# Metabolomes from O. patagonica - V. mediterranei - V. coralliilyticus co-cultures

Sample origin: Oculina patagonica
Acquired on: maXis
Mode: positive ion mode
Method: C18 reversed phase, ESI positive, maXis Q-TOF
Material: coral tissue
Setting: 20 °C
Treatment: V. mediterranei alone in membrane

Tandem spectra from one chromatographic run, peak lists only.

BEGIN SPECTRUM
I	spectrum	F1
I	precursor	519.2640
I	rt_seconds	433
"Product m/z","I(rel) %"
"519.257","100"
"504.226","15"
"419.279","14"
"331.212","14"
"307.103","19"
"307.075","13"
"293.163","13"
"251.044","16"
"239.109","11"
"204.972","12"
END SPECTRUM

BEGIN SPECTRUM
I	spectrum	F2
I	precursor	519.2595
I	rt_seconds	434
"Product m/z","I(rel) %"
"519.259","100"
"500.209","8"
"416.138","11"
"363.170","7"
"273.171","6"
"267.056","7"
"227.910","6"
"201.008","10"
"140.964","6"
"125.055","7"
END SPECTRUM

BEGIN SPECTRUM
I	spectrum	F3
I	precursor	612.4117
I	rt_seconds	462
"Product m/z","I(rel) %"
"609.390","76"
"519.331","100"
"431.284","84"
"411.178","73"
"392.995","78"
"353.181","75"
"343.111","93"
"315.142","84"
"180.955","73"
"175.132","76"
END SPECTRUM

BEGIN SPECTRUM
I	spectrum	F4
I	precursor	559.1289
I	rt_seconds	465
"Product m/z","I(rel) %"
"559.128","100"
"357.067","7"
"356.077","3"
"355.067","3"
"301.060","4"
"299.069","3"
"287.010","4"
"226.042","2"
"225.047","5"
"223.061","4"
END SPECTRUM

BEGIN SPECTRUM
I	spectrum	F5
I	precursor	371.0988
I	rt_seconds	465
"Product m/z","I(rel) %"
"299.063","30"
"286.009","22"
"285.007","87"
"283.034","13"
"281.055","33"
"269.987","15"
"268.979","25"
"268.007","15"
"266.997","100"
"250.974","13"
END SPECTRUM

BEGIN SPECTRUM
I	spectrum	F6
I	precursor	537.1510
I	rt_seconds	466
"Product m/z","I(rel) %"
"356.069","35"
"355.069","100"
"299.058","50"
"286.008","15"
"285.008","56"
"281.051","32"
"266.996","41"
"225.040","60"
"223.062","45"
"207.033","15"
END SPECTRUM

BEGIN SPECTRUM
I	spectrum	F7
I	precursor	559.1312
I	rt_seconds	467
"Product m/z","I(rel) %"
"559.132","100"
"301.052","5"
"287.011","7"
"283.045","4"
"281.046","5"
"226.052","4"
"225.049","6"
"224.063","4"
"223.070","6"
"209.024","3"
END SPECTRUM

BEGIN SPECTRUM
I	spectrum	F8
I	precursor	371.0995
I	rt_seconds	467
"Product m/z","I(rel) %"
"300.063","13"
"299.070","23"
"287.009","14"
"286.009","27"
"285.012","100"
"281.047","16"
"268.983","29"
"268.003","15"
"267.000","67"
"149.042","18"
END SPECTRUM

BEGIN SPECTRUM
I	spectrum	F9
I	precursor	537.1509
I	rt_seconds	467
"Product m/z","I(rel) %"
"357.070","36"
"356.072","33"
"355.071","93"
"300.061","34"
"299.061","100"
"285.013","87"
"281.048","32"
"266.997","68"
"225.046","48"
"223.064","78"
END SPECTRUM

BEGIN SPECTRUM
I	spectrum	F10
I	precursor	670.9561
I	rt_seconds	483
"Product m/z","I(rel) %"
"670.954","100"
"668.207","19"
"622.036","20"
"525.367","22"
"505.001","16"
"432.274","17"
"376.012","14"
"299.058","14"
"263.233","16"
"242.846","15"
END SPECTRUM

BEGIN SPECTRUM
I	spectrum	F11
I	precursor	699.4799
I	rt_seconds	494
"Product m/z","I(rel) %"
"605.468","53"
"601.490","57"
"556.151","55"
"451.306","67"
"426.260","100"
"365.162","69"
"310.876","98"
"298.208","87"
"242.849","68"
"192.906","62"
END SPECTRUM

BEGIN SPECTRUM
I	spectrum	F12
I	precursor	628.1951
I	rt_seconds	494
"Product m/z","I(rel) %"
"359.021","20"
"356.072","21"
"355.068","100"
"299.061","39"
"285.008","32"
"281.049","18"
"266.993","20"
"226.040","13"
"225.047","24"
"223.062","41"
END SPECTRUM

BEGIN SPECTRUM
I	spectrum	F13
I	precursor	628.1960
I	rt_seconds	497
"Product m/z","I(rel) %"
"359.024","29"
"356.073","51"
"355.068","100"
"299.058","47"
"285.010","65"
"281.050","35"
"266.993","30"
"225.050","40"
"225.033","40"
"223.061","71"
END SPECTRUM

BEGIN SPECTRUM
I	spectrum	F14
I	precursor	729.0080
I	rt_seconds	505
"Product m/z","I(rel) %"
"729.004","100"
"727.506","18"
"591.865","17"
"531.432","16"
"319.002","26"
"309.194","18"
"278.823","27"
"268.824","16"
"264.843","17"
"186.126","19"
END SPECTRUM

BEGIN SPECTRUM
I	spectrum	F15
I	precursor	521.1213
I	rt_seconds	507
"Product m/z","I(rel) %"
"301.066","13"
"299.060","60"
"282.043","9"
"281.052","30"
"227.029","16"
"226.044","24"
"226.019","10"
"225.046","100"
"223.061","47"
"207.034","48"
END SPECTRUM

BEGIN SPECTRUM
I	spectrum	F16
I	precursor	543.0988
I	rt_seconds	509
"Product m/z","I(rel) %"
"543.099","100"
"511.094","10"
"485.106","10"
"404.172","8"
"374.188","11"
"373.017","10"
"363.315","8"
"225.033","11"
"153.086","11"
"117.958","13"
END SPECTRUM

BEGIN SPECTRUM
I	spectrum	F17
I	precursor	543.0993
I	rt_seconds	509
"Product m/z","I(rel) %"
"543.096","100"
"540.512","11"
"321.250","10"
"281.023","10"
"227.034","9"
"226.047","11"
"209.008","11"
"203.059","13"
"180.984","13"
"119.081","11"
END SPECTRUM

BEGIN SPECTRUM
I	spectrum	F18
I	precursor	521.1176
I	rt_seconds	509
"Product m/z","I(rel) %"
"361.200","42"
"305.127","18"
"300.056","25"
"299.062","85"
"281.050","57"
"227.040","21"
"225.041","100"
"223.066","45"
"207.029","23"
"149.046","17"
END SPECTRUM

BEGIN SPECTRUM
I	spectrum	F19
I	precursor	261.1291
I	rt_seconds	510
"Product m/z","I(rel) %"
"244.115","86"
"221.012","44"
"220.880","50"
"184.104","91"
"183.097","100"
END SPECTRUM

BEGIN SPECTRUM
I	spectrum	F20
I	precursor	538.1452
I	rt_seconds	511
"Product m/z","I(rel) %"
"495.309","18"
"299.066","100"
"283.284","17"
"282.059","19"
"281.051","64"
"226.040","18"
"225.043","51"
"224.071","24"
"223.064","61"
"167.061","21"
END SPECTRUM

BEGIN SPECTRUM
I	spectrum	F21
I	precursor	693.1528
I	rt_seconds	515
"Product m/z","I(rel) %"
"693.157","100"
"691.493","11"
"647.273","9"
"455.279","9"
"355.065","12"
"287.015","10"
"282.838","11"
"281.038","14"
"171.008","10"
"147.915","10"
END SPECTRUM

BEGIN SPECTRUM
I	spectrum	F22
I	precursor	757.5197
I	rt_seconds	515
"Product m/z","I(rel) %"
"757.530","100"
"755.042","11"
"564.369","11"
"398.059","11"
"335.287","11"
"284.805","9"
"255.131","12"
"253.061","10"
"159.135","11"
"117.096","9"
END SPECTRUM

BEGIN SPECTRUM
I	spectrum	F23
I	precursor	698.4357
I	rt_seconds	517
"Product m/z","I(rel) %"
"698.442","100"
"695.099","28"
"534.997","13"
"400.243","11"
"311.294","10"
"192.900","14"
"191.877","11"
"175.118","11"
"127.074","12"
"125.094","21"
END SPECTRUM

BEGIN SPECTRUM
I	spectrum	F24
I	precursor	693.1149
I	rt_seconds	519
"Product m/z","I(rel) %"
"693.117","100"
"526.350","12"
"522.666","15"
"428.266","15"
"357.154","15"
"299.059","12"
"241.034","14"
"231.920","12"
"190.899","11"
"146.914","12"
END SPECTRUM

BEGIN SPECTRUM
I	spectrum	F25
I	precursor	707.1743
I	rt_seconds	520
"Product m/z","I(rel) %"
"431.086","49"
"415.780","51"
"360.028","77"
"357.053","59"
"356.049","76"
"299.055","73"
"281.048","53"
"224.065","59"
"223.065","100"
"190.895","59"
END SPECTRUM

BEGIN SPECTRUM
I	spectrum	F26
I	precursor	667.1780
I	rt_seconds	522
"Product m/z","I(rel) %"
"429.093","36"
"361.024","30"
"360.031","53"
"359.025","100"
"355.069","39"
"341.019","100"
"285.013","27"
"266.999","32"
"239.098","31"
"225.042","41"
END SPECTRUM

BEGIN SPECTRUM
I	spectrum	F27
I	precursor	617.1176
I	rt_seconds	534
"Product m/z","I(rel) %"
"615.266","67"
"614.461","66"
"540.008","100"
"457.995","83"
"413.976","64"
"333.940","71"
"301.068","78"
"281.169","86"
"262.866","68"
"212.159","69"
END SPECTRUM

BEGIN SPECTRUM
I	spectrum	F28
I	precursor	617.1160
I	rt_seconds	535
"Product m/z","I(rel) %"
"617.120","100"
"558.022","3"
"357.069","3"
"301.057","5"
"299.062","5"
"285.007","3"
"283.054","3"
"281.052","5"
"224.063","3"
"223.068","10"
END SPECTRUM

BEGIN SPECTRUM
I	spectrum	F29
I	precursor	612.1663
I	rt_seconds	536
"Product m/z","I(rel) %"
"357.070","23"
"356.074","15"
"356.053","18"
"355.071","75"
"299.058","100"
"285.018","25"
"282.052","22"
"281.048","58"
"225.038","20"
"223.065","76"
END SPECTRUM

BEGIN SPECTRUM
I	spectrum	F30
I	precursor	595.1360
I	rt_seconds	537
"Product m/z","I(rel) %"
"355.065","49"
"300.061","28"
"299.061","100"
"285.012","25"
"282.055","21"
"281.049","49"
"226.040","18"
"225.043","76"
"223.059","51"
"207.035","33"
END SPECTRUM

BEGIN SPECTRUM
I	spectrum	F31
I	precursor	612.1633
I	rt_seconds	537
"Product m/z","I(rel) %"
"356.065","32"
"355.070","73"
"299.063","100"
"297.083","27"
"285.004","33"
"281.051","24"
"281.028","21"
"225.042","34"
"223.059","78"
"207.036","17"
END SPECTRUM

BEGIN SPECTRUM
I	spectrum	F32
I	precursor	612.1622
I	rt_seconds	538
"Product m/z","I(rel) %"
"356.066","29"
"355.063","95"
"300.061","61"
"299.061","100"
"283.046","33"
"281.043","44"
"226.040","34"
"225.037","98"
"224.061","40"
"223.059","76"
END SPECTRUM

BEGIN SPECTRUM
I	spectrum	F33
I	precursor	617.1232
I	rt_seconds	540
"Product m/z","I(rel) %"
"617.125","100"
"540.017","20"
"478.001","17"
"477.916","18"
"373.966","17"
"331.958","18"
"325.279","18"
"283.053","22"
"171.088","24"
"149.085","18"
END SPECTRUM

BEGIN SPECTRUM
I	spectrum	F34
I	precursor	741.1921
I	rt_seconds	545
"Product m/z","I(rel) %"
"415.035","33"
"359.027","37"
"355.072","21"
"341.013","26"
"300.061","29"
"299.061","100"
"281.052","51"
"239.091","21"
"225.043","26"
"147.065","29"
END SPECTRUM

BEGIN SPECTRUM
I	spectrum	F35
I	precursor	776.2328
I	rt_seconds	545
"Product m/z","I(rel) %"
"371.097","29"
"359.023","28"
"356.070","39"
"355.071","100"
"341.017","22"
"299.061","45"
"285.010","22"
"281.050","20"
"224.062","16"
"223.063","34"
END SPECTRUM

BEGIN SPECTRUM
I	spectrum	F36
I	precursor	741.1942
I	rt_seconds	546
"Product m/z","I(rel) %"
"415.039","23"
"359.029","59"
"355.069","24"
"341.013","31"
"300.060","27"
"299.061","100"
"282.053","24"
"281.052","65"
"239.096","30"
"167.054","28"
END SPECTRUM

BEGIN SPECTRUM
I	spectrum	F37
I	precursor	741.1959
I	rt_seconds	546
"Product m/z","I(rel) %"
"359.027","72"
"341.021","24"
"301.058","23"
"299.059","100"
"282.053","29"
"281.050","45"
"239.094","22"
"225.044","23"
"149.046","19"
"147.065","21"
END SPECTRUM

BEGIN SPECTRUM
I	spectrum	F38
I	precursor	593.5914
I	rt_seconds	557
"Product m/z","I(rel) %"
"332.174","8"
"327.332","9"
"327.301","7"
"326.245","9"
"311.313","18"
"310.306","100"
"309.329","35"
"223.076","6"
"194.079","6"
"171.019","7"
END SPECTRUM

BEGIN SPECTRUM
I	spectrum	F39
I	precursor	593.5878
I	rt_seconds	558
"Product m/z","I(rel) %"
"327.336","15"
"312.306","8"
"311.313","26"
"310.311","100"
"310.181","5"
"309.329","23"
"299.054","6"
"282.288","5"
"265.045","8"
"223.102","5"
END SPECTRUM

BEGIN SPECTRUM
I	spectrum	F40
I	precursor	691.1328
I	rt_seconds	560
"Product m/z","I(rel) %"
"357.067","100"
"356.075","49"
"300.064","51"
"299.064","38"
"282.057","42"
"268.998","40"
"225.047","63"
"224.066","42"
"223.057","49"
"190.904","50"
END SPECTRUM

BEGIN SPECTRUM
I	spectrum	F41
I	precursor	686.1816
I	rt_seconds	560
"Product m/z","I(rel) %"
"360.032","16"
"356.071","16"
"355.066","100"
"299.062","54"
"285.011","24"
"281.053","45"
"268.995","13"
"225.045","61"
"223.060","34"
"207.026","17"
END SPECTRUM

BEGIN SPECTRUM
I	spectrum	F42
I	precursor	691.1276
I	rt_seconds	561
"Product m/z","I(rel) %"
"691.124","100"
"356.065","12"
"285.008","6"
"284.987","6"
"275.020","6"
"227.047","6"
"223.062","12"
"211.011","10"
"190.907","15"
"127.145","7"
END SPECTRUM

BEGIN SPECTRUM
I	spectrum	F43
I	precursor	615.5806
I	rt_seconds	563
"Product m/z","I(rel) %"
"615.574","100"
"562.196","9"
"558.013","11"
"555.479","10"
"426.022","8"
"373.198","13"
"307.145","19"
"282.265","7"
"265.113","9"
"211.081","15"
END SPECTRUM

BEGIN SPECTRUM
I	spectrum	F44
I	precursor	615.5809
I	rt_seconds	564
"Product m/z","I(rel) %"
"587.163","82"
"409.146","82"
"349.951","78"
"342.261","77"
"319.124","73"
"277.136","100"
"162.900","68"
"159.079","73"
"155.918","67"
"126.050","79"
END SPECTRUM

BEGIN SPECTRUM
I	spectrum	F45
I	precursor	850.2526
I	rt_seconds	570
"Product m/z","I(rel) %"
"429.096","29"
"371.111","21"
"359.033","30"
"356.064","26"
"355.069","100"
"341.017","37"
"300.066","21"
"299.066","32"
"223.062","43"
"167.054","20"
END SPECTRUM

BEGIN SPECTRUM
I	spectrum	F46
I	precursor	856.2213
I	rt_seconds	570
"Product m/z","I(rel) %"
"373.118","63"
"359.027","61"
"357.083","59"
"357.048","59"
"355.055","100"
"346.986","58"
"301.034","68"
"299.074","55"
"297.112","69"
"227.033","69"
END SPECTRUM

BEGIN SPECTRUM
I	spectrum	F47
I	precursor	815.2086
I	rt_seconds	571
"Product m/z","I(rel) %"
"359.031","39"
"356.069","30"
"355.072","100"
"299.060","43"
"285.010","26"
"281.055","28"
"239.092","23"
"225.042","21"
"221.082","25"
"167.057","20"
END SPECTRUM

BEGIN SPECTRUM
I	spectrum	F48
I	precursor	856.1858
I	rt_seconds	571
"Product m/z","I(rel) %"
"856.184","100"
"361.050","24"
"357.058","41"
"356.076","54"
"355.083","25"
"300.075","52"
"299.065","23"
"283.061","32"
"225.040","34"
"223.062","29"
END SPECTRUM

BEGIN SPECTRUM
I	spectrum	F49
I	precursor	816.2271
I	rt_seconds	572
"Product m/z","I(rel) %"
"357.066","39"
"356.065","43"
"355.064","100"
"300.057","33"
"299.063","63"
"285.019","28"
"239.098","46"
"225.042","42"
"149.051","33"
"147.066","29"
END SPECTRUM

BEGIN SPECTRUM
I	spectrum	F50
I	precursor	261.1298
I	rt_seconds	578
"Product m/z","I(rel) %"
"261.132","100"
"200.902","8"
"177.106","12"
"175.070","8"
"116.971","11"
END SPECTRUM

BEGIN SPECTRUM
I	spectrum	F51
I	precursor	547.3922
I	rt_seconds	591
"Product m/z","I(rel) %"
"438.035","13"
"323.141","18"
"307.153","12"
"306.099","19"
"305.135","100"
"263.120","16"
"255.835","15"
"211.044","14"
"194.019","35"
"193.015","79"
END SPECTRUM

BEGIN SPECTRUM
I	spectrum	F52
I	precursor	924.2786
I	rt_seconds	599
"Product m/z","I(rel) %"
"429.085","24"
"371.106","27"
"359.036","31"
"357.065","28"
"356.068","39"
"355.073","100"
"341.023","20"
"299.059","26"
"281.049","43"
"223.066","23"
END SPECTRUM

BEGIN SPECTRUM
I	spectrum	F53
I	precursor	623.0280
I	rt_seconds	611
"Product m/z","I(rel) %"
"623.028","100"
"558.007","19"
"540.004","68"
"478.969","9"
"477.981","24"
"476.006","10"
"455.992","14"
"415.980","12"
"413.969","14"
"393.966","9"
END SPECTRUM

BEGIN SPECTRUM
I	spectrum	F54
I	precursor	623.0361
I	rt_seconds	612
"Product m/z","I(rel) %"
"623.028","100"
"558.021","30"
"541.011","22"
"540.005","97"
"477.988","71"
"475.995","38"
"457.980","24"
"415.980","21"
"413.984","21"
"393.973","39"
END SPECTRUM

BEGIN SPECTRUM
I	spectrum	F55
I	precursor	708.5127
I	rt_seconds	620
"Product m/z","I(rel) %"
"664.470","31"
"663.449","69"
"609.399","30"
"608.392","38"
"607.385","82"
"552.332","38"
"551.321","100"
"496.267","24"
"495.267","85"
"495.218","21"
END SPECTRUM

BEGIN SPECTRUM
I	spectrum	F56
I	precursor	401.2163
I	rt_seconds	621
"Product m/z","I(rel) %"
"355.949","22"
"354.686","23"
"353.672","20"
"353.183","65"
"352.676","100"
"264.103","22"
"231.959","20"
"200.912","17"
"133.978","25"
"117.961","19"
END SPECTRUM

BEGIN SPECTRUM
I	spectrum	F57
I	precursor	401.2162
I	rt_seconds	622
"Product m/z","I(rel) %"
"399.295","19"
"354.676","21"
"354.173","34"
"353.678","75"
"353.178","31"
"352.683","100"
"310.971","20"
"264.100","21"
"116.973","32"
"115.966","39"
END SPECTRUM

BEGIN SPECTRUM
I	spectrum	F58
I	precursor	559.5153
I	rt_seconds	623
"Product m/z","I(rel) %"
"559.511","100"
"521.282","8"
"392.208","8"
"368.031","9"
"348.971","7"
"237.147","7"
"222.982","7"
"158.955","12"
"149.966","8"
"133.977","7"
END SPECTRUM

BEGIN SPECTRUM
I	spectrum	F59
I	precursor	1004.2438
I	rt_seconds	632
"Product m/z","I(rel) %"
"1004.245","100"
"360.020","52"
"359.026","91"
"341.016","69"
"321.229","49"
"252.969","57"
"251.011","50"
"226.960","56"
"223.060","56"
"150.050","44"
END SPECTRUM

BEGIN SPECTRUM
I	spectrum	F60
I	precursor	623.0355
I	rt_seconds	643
"Product m/z","I(rel) %"
"623.043","100"
"541.011","29"
"540.017","78"
"477.990","28"
"411.995","20"
"393.985","57"
"291.935","31"
"290.943","29"
"217.105","32"
"125.996","27"
END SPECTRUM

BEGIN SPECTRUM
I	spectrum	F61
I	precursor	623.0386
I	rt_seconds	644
"Product m/z","I(rel) %"
"623.035","81"
"621.436","27"
"558.036","29"
"540.016","100"
"477.994","40"
"393.985","25"
"331.951","34"
"284.948","25"
"274.904","25"
"117.954","22"
END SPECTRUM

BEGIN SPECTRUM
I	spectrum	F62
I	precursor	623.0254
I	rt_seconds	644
"Product m/z","I(rel) %"
"623.033","95"
"558.011","29"
"540.009","100"
"477.989","64"
"475.999","31"
"393.964","30"
"290.921","22"
"289.942","24"
"243.947","19"
"241.036","20"
END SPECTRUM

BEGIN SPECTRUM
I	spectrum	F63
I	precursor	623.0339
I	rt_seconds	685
"Product m/z","I(rel) %"
"623.036","50"
"621.419","36"
"558.014","38"
"540.036","46"
"540.000","100"
"477.983","53"
"455.987","70"
"248.989","38"
"248.924","36"
"115.958","37"
END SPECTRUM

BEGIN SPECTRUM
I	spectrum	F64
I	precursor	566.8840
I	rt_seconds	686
"Product m/z","I(rel) %"
"496.835","9"
"349.231","9"
"311.306","32"
"310.307","47"
"300.327","11"
"282.278","100"
"281.286","17"
"226.946","25"
"201.004","9"
"158.961","20"
END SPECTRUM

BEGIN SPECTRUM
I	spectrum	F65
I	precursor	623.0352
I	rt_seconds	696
"Product m/z","I(rel) %"
"623.038","75"
"619.393","55"
"558.011","57"
"540.011","100"
"477.997","50"
"457.980","40"
"269.951","44"
"254.934","40"
"168.001","38"
"149.014","43"
END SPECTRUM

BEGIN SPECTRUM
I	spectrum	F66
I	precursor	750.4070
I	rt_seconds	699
"Product m/z","I(rel) %"
"712.390","11"
"711.379","37"
"710.375","63"
"709.381","100"
"709.323","13"
"687.028","8"
"634.966","8"
"478.010","7"
"343.205","8"
"165.009","9"
END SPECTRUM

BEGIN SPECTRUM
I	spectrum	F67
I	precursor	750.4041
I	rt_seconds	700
"Product m/z","I(rel) %"
"712.382","31"
"711.379","52"
"710.384","56"
"709.375","100"
"685.097","15"
"679.467","26"
"497.024","16"
"295.919","16"
"176.068","19"
"153.027","17"
END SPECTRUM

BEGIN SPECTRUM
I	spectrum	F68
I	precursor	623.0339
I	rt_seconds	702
"Product m/z","I(rel) %"
"623.026","100"
"621.421","94"
"540.011","72"
"528.489","44"
"477.991","76"
"476.006","60"
"348.938","54"
"297.064","47"
"206.917","43"
"158.963","43"
END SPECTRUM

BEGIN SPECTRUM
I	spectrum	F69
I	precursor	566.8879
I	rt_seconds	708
"Product m/z","I(rel) %"
"455.211","16"
"373.895","15"
"343.005","16"
"336.983","14"
"282.281","14"
"226.951","100"
"176.076","14"
"162.999","20"
"158.963","17"
"117.959","16"
END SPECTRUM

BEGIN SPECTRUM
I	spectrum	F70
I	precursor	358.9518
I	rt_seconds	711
"Product m/z","I(rel) %"
"275.981","33"
"274.100","27"
"256.968","15"
"254.056","52"
"247.006","14"
"222.975","100"
"217.083","33"
"156.985","62"
"117.959","46"
END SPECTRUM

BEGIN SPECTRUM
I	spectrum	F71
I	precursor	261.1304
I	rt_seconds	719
"Product m/z","I(rel) %"
"261.127","100"
"221.102","11"
"203.086","15"
"194.013","11"
"188.115","11"
"186.043","11"
"174.104","9"
"173.033","10"
"145.064","8"
"144.079","12"
END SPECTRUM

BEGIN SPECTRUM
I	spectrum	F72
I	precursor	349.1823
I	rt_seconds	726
"Product m/z","I(rel) %"
"349.178","100"
"347.168","24"
"285.070","16"
"249.160","10"
"163.118","12"
END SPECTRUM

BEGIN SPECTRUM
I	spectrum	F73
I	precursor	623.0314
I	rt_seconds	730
"Product m/z","I(rel) %"
"623.030","86"
"621.420","20"
"558.024","53"
"540.008","100"
"477.988","44"
"476.003","21"
"455.977","19"
"413.978","20"
"351.955","19"
"245.935","23"
END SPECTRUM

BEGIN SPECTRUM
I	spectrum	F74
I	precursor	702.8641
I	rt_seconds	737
"Product m/z","I(rel) %"
"488.879","12"
"416.921","11"
"362.927","28"
"271.883","17"
"244.850","13"
"243.940","13"
"233.909","10"
"227.955","10"
"226.947","100"
"216.927","22"
END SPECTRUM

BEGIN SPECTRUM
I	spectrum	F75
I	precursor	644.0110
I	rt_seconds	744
"Product m/z","I(rel) %"
"644.015","100"
"445.830","14"
"417.940","13"
"400.747","17"
"348.782","13"
"283.859","11"
"267.811","17"
"224.858","15"
"205.085","13"
"173.088","13"
END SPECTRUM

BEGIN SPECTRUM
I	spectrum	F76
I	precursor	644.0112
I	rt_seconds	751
"Product m/z","I(rel) %"
"644.017","100"
"622.027","11"
"602.027","7"
"546.177","5"
"376.800","5"
"282.890","5"
"246.864","5"
"230.891","10"
"214.921","8"
"178.893","5"
END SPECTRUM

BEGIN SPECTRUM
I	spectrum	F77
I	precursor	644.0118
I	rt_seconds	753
"Product m/z","I(rel) %"
"644.007","100"
"484.182","8"
"448.744","8"
"380.893","8"
"302.816","9"
"296.781","8"
"264.941","7"
"248.897","9"
"246.856","11"
"230.884","12"
END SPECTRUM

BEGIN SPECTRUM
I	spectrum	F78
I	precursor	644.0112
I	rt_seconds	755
"Product m/z","I(rel) %"
"644.011","100"
"625.546","14"
"536.718","12"
"509.902","12"
"493.750","15"
"419.790","11"
"333.803","13"
"328.702","14"
"320.821","14"
"270.910","13"
END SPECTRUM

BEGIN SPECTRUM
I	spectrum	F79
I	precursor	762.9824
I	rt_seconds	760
"Product m/z","I(rel) %"
"739.988","37"
"721.951","100"
"719.945","22"
"705.995","22"
"695.976","93"
"678.963","27"
"677.965","84"
"625.609","22"
"602.033","37"
"540.015","41"
END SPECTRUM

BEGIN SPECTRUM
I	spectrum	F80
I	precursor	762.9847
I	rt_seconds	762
"Product m/z","I(rel) %"
"739.971","34"
"721.958","100"
"695.969","54"
"693.995","19"
"677.980","68"
"602.030","39"
"540.005","36"
"488.787","22"
"248.919","20"
"156.890","21"
END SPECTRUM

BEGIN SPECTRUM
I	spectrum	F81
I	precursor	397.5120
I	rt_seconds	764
"Product m/z","I(rel) %"
"395.973","14"
"393.973","26"
"347.988","13"
"314.936","15"
"204.018","15"
"185.006","13"
"165.955","12"
"133.966","17"
"115.960","100"
"113.964","13"
END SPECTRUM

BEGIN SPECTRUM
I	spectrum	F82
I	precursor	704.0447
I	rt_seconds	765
"Product m/z","I(rel) %"
"645.013","18"
"644.010","100"
"622.041","13"
"602.012","17"
"583.040","11"
"520.005","13"
"339.033","11"
"248.903","12"
"230.886","13"
"133.967","13"
END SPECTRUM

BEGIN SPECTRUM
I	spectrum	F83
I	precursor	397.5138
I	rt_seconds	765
"Product m/z","I(rel) %"
"363.776","34"
"328.994","32"
"327.984","36"
"317.979","39"
"313.948","35"
"298.965","39"
"277.964","34"
"274.343","34"
"115.958","100"
"113.964","65"
END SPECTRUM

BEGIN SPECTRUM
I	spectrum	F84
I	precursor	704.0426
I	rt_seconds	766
"Product m/z","I(rel) %"
"645.021","18"
"644.016","100"
"622.072","12"
"554.768","11"
"468.682","12"
"445.937","10"
"393.975","10"
"393.827","12"
"359.960","11"
"193.009","9"
END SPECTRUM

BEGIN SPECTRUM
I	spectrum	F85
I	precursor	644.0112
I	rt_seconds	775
"Product m/z","I(rel) %"
"644.009","100"
"603.050","8"
"602.025","16"
"564.014","9"
"477.996","8"
"456.020","9"
"434.278","14"
"416.717","9"
"374.837","11"
"265.877","9"
END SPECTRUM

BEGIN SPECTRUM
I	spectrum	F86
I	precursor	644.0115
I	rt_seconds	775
"Product m/z","I(rel) %"
"644.005","100"
"602.007","13"
"583.015","12"
"552.046","13"
"511.846","14"
"503.809","12"
"499.259","12"
"359.829","13"
"350.893","11"
"276.896","11"
END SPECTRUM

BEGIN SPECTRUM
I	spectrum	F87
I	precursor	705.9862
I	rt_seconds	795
"Product m/z","I(rel) %"
"645.018","13"
"644.013","100"
"622.030","17"
"602.016","36"
"601.968","16"
"587.160","16"
"582.012","17"
"447.958","20"
"411.860","13"
"379.840","15"
END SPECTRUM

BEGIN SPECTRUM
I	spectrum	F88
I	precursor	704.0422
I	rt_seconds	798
"Product m/z","I(rel) %"
"686.001","10"
"644.011","100"
"602.779","9"
"602.044","19"
"562.008","9"
"540.019","12"
"518.765","8"
"451.755","9"
"409.798","9"
"300.969","12"
END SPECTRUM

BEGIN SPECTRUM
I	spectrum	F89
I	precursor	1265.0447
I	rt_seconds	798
"Product m/z","I(rel) %"
"1183.199","7"
"1111.889","9"
"1111.279","11"
"646.008","10"
"645.019","11"
"644.144","8"
"644.016","100"
"603.860","15"
"435.803","11"
"289.800","11"
END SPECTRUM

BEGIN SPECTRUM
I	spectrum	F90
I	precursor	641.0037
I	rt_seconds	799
"Product m/z","I(rel) %"
"640.994","50"
"631.998","25"
"622.033","24"
"603.001","47"
"602.066","31"
"602.019","100"
"540.048","29"
"540.000","28"
"375.056","26"
"331.224","22"
END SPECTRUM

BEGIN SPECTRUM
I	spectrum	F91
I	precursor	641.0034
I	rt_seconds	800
"Product m/z","I(rel) %"
"622.031","100"
"619.963","37"
"602.045","81"
"602.017","85"
"560.850","44"
"541.996","38"
"428.803","38"
"419.240","46"
"373.939","43"
"173.948","50"
END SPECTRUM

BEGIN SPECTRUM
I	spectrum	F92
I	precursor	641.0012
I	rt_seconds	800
"Product m/z","I(rel) %"
"602.026","100"
"590.777","17"
"582.021","17"
"570.841","11"
"563.681","12"
"540.009","17"
"536.755","27"
"480.713","14"
"387.720","22"
"324.020","30"
END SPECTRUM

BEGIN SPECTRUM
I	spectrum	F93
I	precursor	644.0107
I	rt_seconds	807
"Product m/z","I(rel) %"
"622.023","28"
"603.018","22"
"602.012","100"
"599.957","27"
"507.989","22"
"475.724","23"
"409.882","25"
"317.953","23"
"290.991","31"
"248.980","23"
END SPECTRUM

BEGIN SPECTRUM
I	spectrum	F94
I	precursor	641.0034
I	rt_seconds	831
"Product m/z","I(rel) %"
"603.033","36"
"602.015","100"
"582.021","51"
"538.011","80"
"533.814","39"
"518.016","35"
"477.991","77"
"410.812","35"
"398.899","70"
"274.832","63"
END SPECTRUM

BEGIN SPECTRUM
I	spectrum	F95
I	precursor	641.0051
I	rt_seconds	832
"Product m/z","I(rel) %"
"603.042","68"
"602.017","100"
"583.013","26"
"558.775","24"
"550.749","25"
"509.920","26"
"463.769","25"
"446.870","41"
"412.742","34"
"393.971","35"
END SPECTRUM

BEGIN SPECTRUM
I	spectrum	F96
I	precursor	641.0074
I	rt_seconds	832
"Product m/z","I(rel) %"
"602.027","100"
"593.007","26"
"582.026","48"
"560.987","30"
"511.838","29"
"478.772","26"
"478.039","29"
"311.950","30"
"249.924","34"
"230.983","28"
END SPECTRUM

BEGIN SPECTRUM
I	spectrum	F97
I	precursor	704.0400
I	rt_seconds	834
"Product m/z","I(rel) %"
"648.648","15"
"645.042","14"
"644.009","100"
"602.012","19"
"582.052","12"
"541.011","14"
"362.395","11"
"330.787","11"
"291.996","13"
"185.922","17"
END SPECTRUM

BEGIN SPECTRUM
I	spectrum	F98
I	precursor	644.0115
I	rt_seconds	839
"Product m/z","I(rel) %"
"644.006","100"
"604.040","7"
"602.022","18"
"584.021","12"
"581.968","9"
"564.197","12"
"523.891","7"
"391.977","11"
"340.817","9"
"248.973","11"
END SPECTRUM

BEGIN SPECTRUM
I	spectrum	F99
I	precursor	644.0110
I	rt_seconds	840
"Product m/z","I(rel) %"
"644.011","100"
"602.024","26"
"599.966","13"
"562.017","12"
"521.981","13"
"449.691","12"
"446.303","13"
"435.997","13"
"430.802","20"
"378.794","13"
END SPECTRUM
